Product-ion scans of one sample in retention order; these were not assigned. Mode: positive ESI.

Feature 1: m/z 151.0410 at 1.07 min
**HIGH [>25%]** 105.0752	116.9371	134.1028	134.9388	139.9481

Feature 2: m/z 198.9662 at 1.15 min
**HIGH [>25%]** 106.9894	109.0604	116.9718	117.9370	128.9537	134.9393	138.9354	138.9554	140.9591	144.0491	156.9601	157.9773	158.9681	174.9697	178.9118	178.9678
**MID [5-25%]** 137.9635	139.1138	139.9484	161.0996	168.9641	181.0078

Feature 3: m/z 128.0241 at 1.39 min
**HIGH [>25%]** 116.9318	117.9261

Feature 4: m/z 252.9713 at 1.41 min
**HIGH [>25%]** 136.8459	138.8884	138.9541	140.9154	149.9050	158.9367	198.9299	208.9221	209.9223	216.9351	217.9394	225.1499	234.8446	234.9481	235.9494
**MID [5-25%]** 107.0822	132.9002	150.9083	156.9731	180.9193	199.9336	250.9514

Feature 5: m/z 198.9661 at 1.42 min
**HIGH [>25%]** 111.0083	116.9749	118.9573	127.0397	135.9487	137.9168	138.0547	138.9548	139.9579	141.9641	145.1093	147.9741	152.9545	156.9578	157.9728	158.9620	161.9876	169.0444	174.9716	182.9733	183.9546	192.9820

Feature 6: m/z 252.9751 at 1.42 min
**HIGH [>25%]** 105.1101	120.9475	122.9697	136.9694	155.9202	156.9682	165.9045	167.1194	173.9077	178.9172	183.9142	196.0494	198.9245	198.9283	199.9113	199.9310	201.9228	205.0659	216.9276	217.9455	234.9501	236.9452

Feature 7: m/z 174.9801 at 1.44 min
**HIGH [>25%]** 104.9041	106.9917	108.9917	118.0623	120.9549	122.9469	124.0092	138.9513	139.9512	140.9523	148.0419	148.9465	156.9598	158.9795	162.0255	166.9598	172.9640
**MID [5-25%]** 116.9297	121.9344	128.9469	158.9594	164.8576

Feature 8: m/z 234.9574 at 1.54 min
**HIGH [>25%]** 122.9673	133.0655	136.9250	136.9879	150.9621	156.9743	166.9521	170.9333	178.9276	180.9112	184.9844	197.8956	198.9076	198.9293	199.9224	208.9204	233.1611
**MID [5-25%]** 138.9588	154.9373	175.1328	175.9661	209.9223

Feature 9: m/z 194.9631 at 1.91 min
**HIGH [>25%]** 96.9435	107.0494	110.0082	113.9423	117.9305	120.9557	125.9584	134.9416	136.9159	138.9542	145.0710	149.0851	150.9598	156.9583	164.9676	167.0628	170.9596	174.9693
**MID [5-25%]** 135.0475	136.9741	138.9753	140.9675

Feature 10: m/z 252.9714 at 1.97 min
**HIGH [>25%]** 137.9144	138.9612	146.9541	163.9338	165.9045	165.9788	185.9034	194.9500	196.9393	198.9288	199.9253	216.9323	221.9243	226.0020	234.9420
**MID [5-25%]** 156.9782	168.9201	170.9647	182.9813	200.9340	214.9469	218.9352

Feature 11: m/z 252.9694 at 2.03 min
**HIGH [>25%]** 91.8827	130.9274	130.9775	137.1510	146.9178	147.9643	148.9391	154.9894	155.9274	170.9750	174.9853	178.0767	185.9276	198.9272	199.9317	201.9282	215.0576	216.9404	218.9366	231.0930	234.9501	236.1307

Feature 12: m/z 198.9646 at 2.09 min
**HIGH [>25%]** 45.9123	96.9376	101.9509	120.9580	122.9564	134.9397	138.9523	139.9531	140.9556	148.9465	156.9631	157.9622	158.9647	159.9069	174.9729	176.9789	181.9650
**MID [5-25%]** 105.0856	119.9666	138.9894	147.9789	152.9544

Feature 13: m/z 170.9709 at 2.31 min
**HIGH [>25%]** 90.9020	116.9447	143.9727	152.9505

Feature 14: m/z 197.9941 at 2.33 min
**HIGH [>25%]** 48.9077	113.9401	116.9317	120.9570	134.9409	136.9669	138.9465	140.9564	156.9615	157.9353	157.9650	158.9518	158.9769	163.9617	174.9723	175.9690	192.9818
**MID [5-25%]** 122.9430	146.9636	166.9648	176.9841	178.9782

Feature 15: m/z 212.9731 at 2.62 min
**HIGH [>25%]** 120.9530	121.8379	121.9499	122.9675	138.9684	140.9817	142.9857	163.0000	166.9599	172.9118	174.9777	187.1212	191.9355	205.9219
**MID [5-25%]** 96.9318	116.9039	153.0506	154.9301	156.9694	160.9027

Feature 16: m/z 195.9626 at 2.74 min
**HIGH [>25%]** 88.9491	119.9619	138.9502	158.9514	174.9713	176.9281	188.9683
**MID [5-25%]** 120.9507	138.9936	140.9528	144.9267	156.9617	166.9567	172.9870	174.9960	176.9651	190.9462

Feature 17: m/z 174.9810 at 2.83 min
**HIGH [>25%]** 116.9749	118.9594	120.9522	122.9452	125.0042	130.9230	133.9741	138.9468	138.9649	139.9594	140.9502	148.9466	154.9425	156.9617	158.9726	169.9565
**MID [5-25%]** 133.9948

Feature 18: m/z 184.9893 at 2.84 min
**HIGH [>25%]** 50.9128	98.9369	98.9586	101.9469	102.9340	104.9530	106.9627	107.9574	115.9653	116.9469	116.9739	120.9540	124.9717	126.9634	128.9604	130.9731	133.9795	141.9191	146.9675	158.9670	174.9686	174.9861

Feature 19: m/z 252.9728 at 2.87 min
**HIGH [>25%]** 135.0822	135.9395	150.9109	151.9666	164.9753	174.9750	176.9129	178.9146	180.9276	183.9061	198.9246	199.9296	200.9314	202.9452	208.9318	216.9381	217.9397	232.9609	234.9497	235.9506	236.2840	236.9475

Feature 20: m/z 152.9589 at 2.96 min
**HIGH [>25%]** 97.9553	114.9515	116.9310	134.9364

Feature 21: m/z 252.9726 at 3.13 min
**HIGH [>25%]** 98.0559	109.0957	136.8996	138.9613	140.0285	152.9520	165.9003	168.9279	174.9829	180.9222	186.9306	191.9410	198.9285	199.9283	208.9950	216.9321	216.9798	217.9543	224.9710	234.0496	234.9514	239.2116

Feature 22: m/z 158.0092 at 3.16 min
**HIGH [>25%]** 88.9513	106.9649	116.9921	117.9781	124.9708	138.9448	139.9437	147.9257	152.9520
**MID [5-25%]** 77.8707

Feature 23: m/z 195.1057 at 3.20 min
**HIGH [>25%]** 90.9294	100.9465	116.9297	120.9496	122.9497	134.9387	136.9181	138.9502	152.9446	156.9612	162.9084	174.9680
**MID [5-25%]** 137.0789	137.1185	160.9480

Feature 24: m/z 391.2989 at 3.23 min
**HIGH [>25%]** 126.0523	149.0211	150.0348	165.0878	185.0902	216.8802	259.8193	274.8462	299.9029	300.2408	301.8881	303.9146	310.8587	336.8651	337.3987	346.8266	352.8463	355.8436	365.1474
**MID [5-25%]** 227.8972	328.3459	348.8981

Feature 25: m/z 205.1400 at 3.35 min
**HIGH [>25%]** 96.9435	109.0957	116.9706	120.9506	121.9542	135.9371	136.9461	136.9694	136.9880	138.9608	139.8848	140.9084	140.9666	142.9214	145.1045	154.9771	156.9702	164.9726	174.9828	175.0934	182.9786	184.9683

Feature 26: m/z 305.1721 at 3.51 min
**HIGH [>25%]** 101.9508	129.1006	162.0128	203.9187	213.0455	214.0577	214.9176	215.0957	221.1540	221.8768	223.7813	230.9297	234.9425	243.1308	245.9601	258.0927	259.0881	264.8934	273.1656	279.9252	280.9142	284.8980

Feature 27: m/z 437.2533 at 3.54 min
**HIGH [>25%]** 217.0823	242.9105	245.0495	258.9568	268.9712	286.0953	306.8325	323.2121	329.3671	336.8868	342.3521	345.0938	350.8822	356.8540	360.8544	372.8703	374.2359	382.8560	389.8903
**MID [5-25%]** 324.2363

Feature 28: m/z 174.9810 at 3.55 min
**HIGH [>25%]** 92.8987	97.9200	102.9542	106.9609	108.9607	110.9517	118.9160	120.9397	120.9585	124.9797	125.0042	130.0659	132.0070	133.0840	134.9712	138.9530	139.9556	140.9615	156.9601
**MID [5-25%]** 112.9079	121.0219

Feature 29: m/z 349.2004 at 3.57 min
**HIGH [>25%]** 101.0586	109.0397	129.1030	130.0455	136.0742	136.9160	169.1118	174.9883	216.0955	222.0847	227.8853	228.8960	228.9863	241.9131	247.0511	248.8752	258.9155	285.9207	290.8827	299.9100	309.3799	325.2087

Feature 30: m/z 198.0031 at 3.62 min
**HIGH [>25%]** 98.9745	114.9431	120.9524	122.9499	137.9776	138.9616	140.9581	156.9715	158.0149	158.9684	158.9972	166.1534	174.9894
**MID [5-25%]** 128.8814	136.9532	141.9452	157.0556	174.9689

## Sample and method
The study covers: Acropora, Porites
Mass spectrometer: maXis
Setting: Starbuck island
Transect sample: C
Material: coral or algae tissue disc
Method: maXis qTOF positive mode
Extract: 70% methanol
Dataset: Southern Line Islands Coral Interactions metabolome
Accession: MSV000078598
